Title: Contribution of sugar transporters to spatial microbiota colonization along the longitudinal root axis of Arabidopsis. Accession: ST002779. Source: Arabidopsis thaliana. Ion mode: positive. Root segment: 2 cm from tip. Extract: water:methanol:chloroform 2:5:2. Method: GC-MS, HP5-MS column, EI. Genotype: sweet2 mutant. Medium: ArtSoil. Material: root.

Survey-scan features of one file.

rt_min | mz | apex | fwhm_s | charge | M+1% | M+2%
7.12 | 66.0 | 3.3e4 | 2 | - | - | -
7.12 | 118.0 | 3.1e4 | 2 | - | - | -
7.12 | 175.0 | 2.5e4 | 2 | - | - | -
7.12 | 116.0 | 2.5e4 | 2 | - | - | -
7.12 | 61.0 | 2.1e4 | 2 | 1 | 6 | -
7.12 | 144.0 | 2.0e4 | 1 | - | - | -
7.12 | 71.1 | 1.8e4 | 2 | - | - | -
7.12 | 188.0 | 1.6e4 | 1 | - | - | -
7.12 | 158.0 | 1.5e4 | 1 | - | - | -
7.12 | 220.1 | 1.0e6 | 1 | 1 | 19 | 9
7.12 | 235.1 | 9.8e5 | 1 | 1 | 19 | 9
7.15 | 155.0 | 5.6e4 | 1 | 1 | 16 | 7
7.15 | 355.1 | 3.8e4 | 1 | 1 | 34 | 23
7.15 | 267.0 | 2.9e4 | 1 | 1 | 26 | 18
7.20 | 71.1 | 2.4e4 | 2 | - | - | -
7.38 | 187.1 | 1.7e4 | 1 | 1 | 16 | 8
7.46 | 180.1 | 2.3e4 | 1 | 1 | 14 | 5
7.52 | 281.0 | 1.1e5 | 1 | 1 | 27 | 18
7.52 | 369.1 | 3.8e4 | 2 | 1 | 36 | 26
7.56 | 241.0 | 4.6e4 | 1 | 1 | 17 | 11
7.67 | 102.0 | 1.7e4 | 1 | - | - | -
7.67 | 132.1 | 7.5e5 | 1 | 1 | 11 | 5
7.67 | 73.1 | 4.4e5 | 1 | 1 | 9 | -
7.67 | 89.0 | 9.4e4 | 1 | 1 | 10 | 5
7.67 | 103.0 | 1.7e4 | 2 | - | - | -
7.73 | 71.1 | 1.2e5 | 1 | - | - | -
7.73 | 85.1 | 7.9e4 | 1 | 1 | 8 | -
7.73 | 70.1 | 2.6e4 | 2 | - | - | -
7.73 | 170.2 | 2.0e4 | 1 | 1 | 14 | -
7.73 | 99.1 | 2.0e4 | 1 | - | - | -
7.73 | 84.1 | 1.8e4 | 1 | - | - | -
7.73 | 98.1 | 1.8e4 | 1 | - | - | -
7.73 | 127.1 | 2.6e4 | 3 | 1 | 12 | -
7.73 | 126.0 | 1.9e4 | 2 | - | - | -
7.92 | 228.1 | 2.2e5 | 1 | 1 | 13 | 4
7.92 | 73.1 | 1.5e5 | 2 | 1 | 9 | -
7.92 | 184.0 | 1.0e5 | 1 | 1 | 10 | 4
7.92 | 134.0 | 6.9e4 | 2 | 1 | 11 | 21
7.92 | 110.0 | 5.7e4 | 1 | 1 | 5 | -
7.92 | 77.0 | 4.1e4 | 2 | - | - | -
